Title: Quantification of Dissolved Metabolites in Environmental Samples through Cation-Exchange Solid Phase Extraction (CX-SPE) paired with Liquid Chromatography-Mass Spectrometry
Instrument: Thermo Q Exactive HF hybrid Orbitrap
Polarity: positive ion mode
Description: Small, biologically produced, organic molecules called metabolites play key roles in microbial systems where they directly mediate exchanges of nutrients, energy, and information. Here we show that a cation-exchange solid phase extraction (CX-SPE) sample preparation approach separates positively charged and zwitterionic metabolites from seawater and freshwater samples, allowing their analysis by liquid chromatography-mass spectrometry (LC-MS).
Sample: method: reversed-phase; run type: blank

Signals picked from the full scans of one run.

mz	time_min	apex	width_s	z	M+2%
259.170	10.24	5.3e4	3	-	-
111.021	10.24	3.8e5	3	-	-
219.607	10.24	5.5e4	3	-	-
221.118	10.25	1.1e5	3	-	-
273.091	10.25	6.8e4	3	-	-
313.228	10.25	5.9e4	4	-	-
442.202	10.26	1.4e5	4	1	-
318.301	10.27	1.2e5	4	-	-
207.175	10.27	6.4e4	4	-	-
124.042	10.27	1.1e5	2	-	-
111.021	10.28	3.6e5	3	-	-
399.251	10.28	2.6e5	3	1	-
620.292	10.29	5.2e4	3	-	-
156.991	10.29	1.3e5	22	-	-
148.025	10.30	1.4e5	4	-	-
322.296	10.31	2.1e5	3	1	-
305.269	10.31	1.5e5	3	-	-
358.980	10.31	1.1e5	6	-	-
309.206	10.31	8.9e4	4	-	-
327.251	10.31	7.8e4	3	-	-
290.964	10.31	2.7e5	372	-	-
95.044	10.31	1.8e5	237	-	-
94.546	10.32	1.3e5	35	-	-
124.043	10.32	1.0e5	1	-	-
261.243	10.32	7.8e4	3	-	-
188.564	10.32	3.3e5	4	-	-
209.077	10.32	1.2e5	40	-	-
388.212	10.32	1.1e5	3	-	-
298.058	10.32	5.0e4	4	-	-
163.075	10.33	1.8e5	4	-	-
365.137	10.33	1.3e5	3	-	-
360.181	10.33	5.7e4	3	-	-
343.154	10.33	9.7e4	3	-	-
188.564	10.34	3.0e5	1	-	-
408.181	10.34	6.8e4	5	-	-
380.150	10.34	1.1e5	4	1	-
362.306	10.35	5.9e4	7	-	-
488.359	10.35	5.9e4	2	-	-
183.989	10.35	5.3e4	9	-	-
181.015	10.35	5.1e4	6	-	-
356.280	10.36	1.2e5	3	-	-
275.201	10.36	7.3e4	12	-	-
312.254	10.36	5.9e4	3	-	-
293.175	10.37	1.5e5	3	-	-
124.041	10.37	1.2e5	5	-	-
470.197	10.37	9.6e4	5	1	-
222.528	10.37	7.5e4	4	-	-
442.202	10.38	1.5e5	4	1	-
102.092	10.39	1.6e5	4	-	-
430.244	10.39	7.3e4	5	-	-
253.216	10.39	5.2e4	9	-	-
240.233	10.39	5.0e4	2	-	-
271.227	10.40	3.3e5	5	1	-
251.201	10.40	4.9e4	5	-	-
196.117	10.40	4.8e4	5	-	-
536.244	10.40	7.1e4	4	-	-
215.090	10.41	1.5e5	14	-	-
188.564	10.42	3.2e5	9	-	-
272.998	10.42	3.0e5	456	-	-
300.290	10.42	6.6e4	4	-	-
219.175	10.43	2.1e5	4	-	-
249.185	10.45	3.0e5	3	1	-
376.212	10.45	4.8e4	3	-	-
564.239	10.46	5.7e4	4	-	-
293.212	10.46	1.5e5	3	-	-
380.078	10.46	5.0e4	5	-	-
353.202	10.47	8.0e4	3	-	-
127.045	10.48	3.2e5	409	-	-
502.242	10.48	1.8e5	4	-	-
493.232	10.48	1.6e5	4	1	-
219.115	10.48	5.9e4	4	-	-
467.233	10.49	6.5e4	3	-	-
461.215	10.49	6.4e4	4	-	-
452.205	10.49	4.9e4	4	-	-
347.212	10.51	1.3e5	3	-	-
198.092	10.51	4.9e4	3	-	-
327.253	10.52	2.3e5	5	1	-
102.092	10.52	1.9e5	8	-	-
600.469	10.53	8.8e4	3	-	-
233.136	10.53	7.1e4	4	-	-
95.050	10.54	2.2e5	8	-	-
437.175	10.54	6.6e4	7	-	-
556.443	10.54	2.5e5	3	1	-
327.079	10.55	3.8e5	3	1	-
372.136	10.55	1.5e5	3	1	-
402.250	10.55	7.6e4	12	-	-
295.227	10.56	1.2e5	5	-	-
299.258	10.56	5.3e4	6	-	-
437.215	10.56	1.1e5	3	-	-
281.248	10.56	7.8e4	5	-	-
247.607	10.56	6.1e4	3	-	-
332.965	10.56	6.0e4	16	-	-
111.021	10.57	3.6e5	4	-	-
188.564	10.57	2.9e5	10	-	-
102.027	10.57	6.8e4	4	-	-
286.238	10.57	5.6e4	4	-	-
269.211	10.57	5.1e4	5	-	-
485.197	10.57	4.9e4	3	-	-
336.311	10.57	1.4e5	4	-	-
311.165	10.57	1.3e5	3	1	-
167.549	10.57	1.2e5	29	-	-
363.311	10.57	7.8e4	4	1	-
356.223	10.57	5.7e4	3	-	-
380.338	10.58	3.5e5	3	1	-
429.319	10.58	1.1e5	4	-	-
473.346	10.58	7.1e4	5	-	-
94.547	10.58	7.5e4	6	-	-
181.015	10.58	5.8e4	21	-	-
385.293	10.59	5.8e4	4	-	-
269.190	10.59	1.2e5	3	1	-
288.233	10.60	1.8e5	4	1	-
293.212	10.60	1.3e5	5	1	-
408.054	10.60	1.0e5	9	-	-
222.527	10.60	7.8e4	5	-	-
269.248	10.61	6.0e4	4	-	-
299.306	10.61	5.8e4	4	-	-
453.258	10.61	8.7e4	3	-	-
564.239	10.61	5.0e4	7	-	-
262.969	10.62	5.7e4	107	-	-
233.194	10.63	3.6e5	3	1	-
102.092	10.63	1.6e5	12	-	-
111.541	10.64	2.4e5	72	-	-
222.528	10.64	8.0e4	11	-	-
294.957	10.65	5.6e4	20	-	-
360.181	10.66	3.6e5	6	1	-
301.141	10.66	1.4e5	5	-	-
486.192	10.66	6.8e4	4	-	-
232.081	10.66	7.4e4	8	-	-
524.362	10.66	6.2e4	5	2	-
105.034	10.67	1.2e5	7	-	-
102.041	10.67	6.8e4	4	-	-
156.991	10.68	1.2e5	31	-	-
480.336	10.68	9.4e4	4	-	-
188.564	10.68	2.9e5	3	-	-
556.443	10.68	9.5e4	3	-	-
219.607	10.69	1.1e5	3	-	-
458.323	10.69	1.0e5	5	2	-
502.349	10.69	9.8e4	4	2	-
600.469	10.69	5.7e4	3	-	-
277.180	10.69	1.5e5	4	-	-
512.417	10.69	1.1e5	4	1	-
262.144	10.69	5.7e4	3	-	-
480.837	10.69	5.0e4	7	-	-
220.597	10.70	5.7e4	5	-	-
436.309	10.70	5.2e4	4	2	-
324.217	10.71	1.5e5	6	-	-
468.390	10.71	1.3e5	4	1	-
205.086	10.71	6.4e4	3	-	-
285.112	10.71	9.0e4	4	-	-
271.206	10.72	2.1e5	3	1	-
424.364	10.72	1.7e5	3	-	-
215.090	10.73	1.4e5	14	-	-
385.293	10.73	5.2e4	6	-	-
299.201	10.73	4.7e4	6	-	-
188.564	10.73	3.1e5	3	-	-
380.338	10.73	1.7e5	4	1	-
228.232	10.73	1.3e5	5	-	-
124.043	10.73	1.0e5	3	-	-
722.506	10.73	7.1e4	5	-	-
312.269	10.73	6.0e4	32	-	-
404.135	10.73	5.3e4	2	-	-
766.532	10.73	5.2e4	5	-	-
95.050	10.74	2.3e5	5	-	-
319.285	10.74	1.3e5	4	-	-
363.311	10.74	8.4e4	3	-	-
634.454	10.74	6.9e4	7	-	-
678.479	10.74	6.1e4	5	-	-
336.311	10.74	2.1e5	3	1	-
341.267	10.75	6.9e4	4	-	-
102.092	10.76	1.6e5	11	-	-
590.427	10.76	8.1e4	6	1	-
274.993	10.77	2.8e5	419	-	-
275.258	10.77	1.1e5	4	-	-
292.285	10.77	6.2e4	3	-	-
502.375	10.77	1.1e5	5	-	-
546.401	10.77	9.2e4	5	1	-
211.581	10.77	7.5e4	3	-	-
319.181	10.77	4.8e4	2	-	-
475.298	10.78	6.1e4	4	-	-
232.094	10.78	6.0e4	4	-	-
188.564	10.79	2.8e5	3	-	-
103.032	10.79	2.5e5	233	-	-
420.290	10.79	1.3e5	3	-	-
331.227	10.79	7.5e4	3	-	-
315.012	10.79	5.9e4	3	-	-
121.065	10.79	4.9e4	8	-	-
321.243	10.79	4.9e4	3	-	-
370.296	10.79	1.9e5	6	1	-
458.348	10.79	1.0e5	5	-	-
224.957	10.79	5.8e4	3	-	-
208.117	10.80	7.2e4	5	-	-
325.238	10.80	4.8e4	6	-	-
188.564	10.81	2.8e5	3	-	-
414.322	10.81	1.4e5	6	-	-
94.546	10.81	1.2e5	9	-	-
281.169	10.81	8.5e4	3	-	-
222.528	10.81	7.9e4	6	-	-
238.199	10.81	6.5e4	3	-	-
283.097	10.81	5.1e4	7	-	-
419.277	10.82	4.8e4	4	-	-
332.295	10.82	1.2e5	9	-	-
365.230	10.82	5.7e4	4	-	-
474.307	10.83	5.5e4	2	-	-
340.285	10.83	5.0e4	4	-	-
360.275	10.84	2.9e5	5	1	-
333.106	10.84	1.4e5	3	-	-
375.251	10.84	8.0e4	5	-	-
305.248	10.84	6.2e4	3	-	-
165.091	10.84	5.4e4	5	-	-
389.112	10.85	3.5e5	3	1	17
223.064	10.85	1.4e5	3	-	-
434.170	10.85	7.2e4	2	-	-
190.072	10.85	6.1e4	3	-	-
406.139	10.85	8.4e4	3	-	-
371.102	10.85	7.9e4	3	-	-
234.546	10.85	5.7e4	3	-	-
297.083	10.86	1.3e5	3	-	-
326.269	10.86	7.4e4	6	-	-
411.094	10.86	5.5e4	2	-	-
548.244	10.86	6.7e4	4	-	-
232.128	10.87	5.3e4	4	-	-
199.170	10.87	5.9e4	4	-	-
267.175	10.88	2.0e5	4	1	-
300.993	10.88	7.6e4	120	-	-
570.459	10.89	1.8e5	4	1	-
614.485	10.89	6.0e4	5	-	-
188.564	10.90	3.0e5	4	-	-
232.170	10.90	8.4e4	2	-	-
254.248	10.90	7.2e4	3	-	-
393.305	10.90	5.5e4	8	-	-
390.301	10.91	4.8e4	10	-	-
188.564	10.92	2.9e5	3	-	-
102.041	10.92	7.7e4	4	-	-
330.337	10.92	6.0e4	7	-	-
465.380	10.93	5.9e4	3	-	-
102.092	10.93	1.8e5	9	-	-
217.076	10.93	9.9e4	3	-	-
487.361	10.93	9.9e4	3	-	-
121.029	10.93	5.9e4	4	-	-
250.072	10.93	5.7e4	4	-	-
205.086	10.94	2.9e5	3	1	-
190.050	10.94	2.4e5	4	-	-
343.097	10.94	1.4e5	3	-	-
222.528	10.94	7.5e4	7	-	-
311.071	10.94	6.2e4	3	-	-
332.965	10.94	2.1e5	4	1	-
412.249	10.94	1.6e5	3	1	-
330.170	10.94	9.1e4	3	-	-
351.100	10.94	7.4e4	3	-	-
443.335	10.95	1.5e5	4	1	-
397.097	10.95	5.8e4	3	-	-
283.264	10.95	3.8e5	4	1	-
421.353	10.95	1.1e5	4	-	-
265.253	10.95	9.7e4	3	-	-
271.206	10.95	8.9e4	3	-	-
299.128	10.95	6.5e4	3	-	-
231.654	10.96	7.6e4	2	2	-
297.243	10.97	2.3e5	7	-	-
399.309	10.97	9.7e4	4	-	-
98.097	10.97	4.7e4	30	-	-
377.327	10.97	1.6e5	4	1	-
333.300	10.97	8.2e4	5	-	-
422.384	10.97	7.9e4	3	-	-
151.097	10.97	6.6e4	4	-	-
378.358	10.97	4.9e4	3	-	-
195.123	10.97	4.9e4	3	-	-
350.327	10.98	3.3e5	4	1	-
355.282	10.98	1.2e5	4	-	-
269.190	10.98	1.1e5	5	-	-
188.564	10.98	3.0e5	8	-	-
264.965	10.98	5.0e4	57	-	-
329.212	11.00	1.1e5	3	1	-
303.232	11.00	7.6e4	7	-	-
125.046	11.00	7.3e4	13	-	-
124.043	11.02	9.6e4	2	-	-
311.256	11.02	5.0e4	3	-	-
279.232	11.02	1.8e5	12	-	-
210.104	11.02	7.2e4	4	-	-
208.623	11.03	2.3e5	4	2	-
393.225	11.03	5.7e4	5	-	-
424.180	11.03	4.8e4	3	-	-
173.133	11.03	3.1e5	3	1	-
230.618	11.03	1.3e5	3	2	-
425.239	11.03	9.9e4	3	-	-
299.201	11.03	8.9e4	5	-	-
301.217	11.03	7.1e4	3	-	-
421.217	11.03	6.4e4	3	-	-
570.458	11.03	6.0e4	4	-	-
430.217	11.03	5.7e4	3	-	-
188.109	11.03	5.2e4	3	-	-
223.636	11.03	5.2e4	3	-	-
425.218	11.03	5.0e4	4	-	-
427.234	11.04	3.8e5	3	1	-
412.207	11.04	2.4e5	3	1	-
255.211	11.04	2.3e5	3	1	-
231.625	11.04	2.3e5	3	2	-
467.223	11.04	2.1e5	3	1	-
388.270	11.04	1.9e5	5	1	-
245.144	11.04	1.3e5	3	2	-
451.218	11.04	1.2e5	3	1	-
462.244	11.04	1.1e5	3	-	-
209.077	11.04	9.8e4	12	-	-
211.112	11.04	8.6e4	3	-	-
251.131	11.04	6.7e4	3	-	-
325.238	11.04	6.6e4	4	-	-
317.653	11.04	6.0e4	2	-	-
338.285	11.04	5.2e4	23	-	-
406.214	11.04	4.8e4	1	-	-
393.305	11.04	1.3e5	4	1	-
330.337	11.05	1.4e5	4	-	-
145.044	11.05	5.8e4	66	-	-
414.304	11.06	8.8e4	7	-	-
496.307	11.06	6.4e4	7	1	-
540.333	11.06	7.2e4	5	-	-
452.280	11.08	1.7e5	7	-	-
188.564	11.11	3.3e5	6	-	-
131.553	11.11	5.0e4	23	-	-
99.532	11.13	4.8e4	5	-	-
319.191	11.13	7.4e4	3	-	-
209.077	11.14	1.0e5	8	-	-
453.283	11.14	6.5e4	7	-	-
255.232	11.15	5.7e4	4	-	-
408.254	11.16	3.8e5	6	1	-
94.546	11.16	1.4e5	14	-	-
251.934	11.16	4.7e4	25	-	-
436.285	11.17	6.0e4	5	-	-
289.274	11.18	4.8e4	4	-	-
254.248	11.18	4.8e4	5	-	-
328.321	11.19	5.6e4	3	-	-
326.285	11.19	5.4e4	32	-	-
111.021	11.20	3.8e5	2	-	-
102.027	11.21	7.7e4	4	-	-
123.548	11.21	5.7e4	9	-	-
364.228	11.22	2.2e5	3	1	-
167.549	11.22	9.2e4	3	-	-
414.304	11.23	9.3e4	4	1	-
102.041	11.23	8.0e4	2	-	-
300.262	11.23	5.9e4	7	-	-
111.021	11.24	3.9e5	11	-	-
183.989	11.24	5.2e4	15	-	-
304.691	11.24	5.6e4	15	-	-
230.646	11.24	4.8e4	7	-	-
299.259	11.25	2.9e5	7	-	-
540.448	11.25	7.0e4	3	-	-
222.529	11.25	7.8e4	16	-	-
301.217	11.26	1.9e5	3	1	-
496.422	11.27	1.4e5	4	1	-
430.281	11.28	5.1e4	3	-	-
188.564	11.29	3.7e5	12	-	-
452.395	11.29	2.7e5	4	1	-
102.092	11.30	1.8e5	17	-	-
381.233	11.32	1.0e5	3	-	-
222.531	11.32	6.4e4	3	-	-
355.234	11.32	6.1e4	3	-	-
391.342	11.32	6.7e4	4	-	-
408.369	11.33	3.1e5	3	1	-
94.546	11.33	1.3e5	14	-	-
395.241	11.33	1.1e5	4	-	-
247.133	11.33	1.0e5	6	-	-
95.050	11.34	2.2e5	33	-	-
209.077	11.34	1.2e5	22	-	-
364.343	11.35	1.9e5	4	1	-
369.298	11.35	5.2e4	4	-	-
102.092	11.36	1.6e5	2	-	-
348.290	11.36	1.4e5	3	1	-
305.248	11.36	8.7e4	3	-	-
320.259	11.37	9.7e4	3	-	-
263.237	11.37	5.4e4	8	-	-
327.253	11.38	3.1e5	4	1	-
294.957	11.38	4.8e4	20	-	-
102.092	11.39	1.5e5	5	-	-
186.019	11.39	4.8e4	17	-	-
403.233	11.40	2.3e5	3	1	-
448.291	11.40	1.2e5	3	1	-
425.215	11.40	8.1e4	3	-	-
222.529	11.41	7.8e4	7	-	-
340.264	11.42	1.9e5	3	1	-
95.050	11.42	1.8e5	7	-	-
215.090	11.43	1.5e5	114	-	-
167.549	11.44	1.0e5	33	-	-
456.253	11.44	5.3e4	4	-	-
188.564	11.45	2.9e5	4	-	-
257.227	11.45	1.2e5	4	-	-
429.250	11.45	9.6e4	4	1	-
414.222	11.45	6.3e4	4	-	-
232.633	11.45	5.1e4	3	-	-
455.249	11.46	2.2e5	4	-	-
156.991	11.46	1.2e5	39	-	-
123.551	11.46	1.1e5	37	-	-
253.146	11.46	6.6e4	4	-	-
181.048	11.47	1.5e5	185	-	-
212.120	11.47	5.0e4	3	-	-
143.011	11.47	3.0e5	458	-	-
181.015	11.48	7.8e4	43	-	-
415.237	11.48	6.1e4	3	-	-
246.659	11.49	2.8e5	3	2	-
226.146	11.49	1.9e5	3	2	-
401.248	11.49	1.2e5	3	1	-
331.285	11.49	7.5e4	4	-	-
416.276	11.49	6.4e4	3	-	-
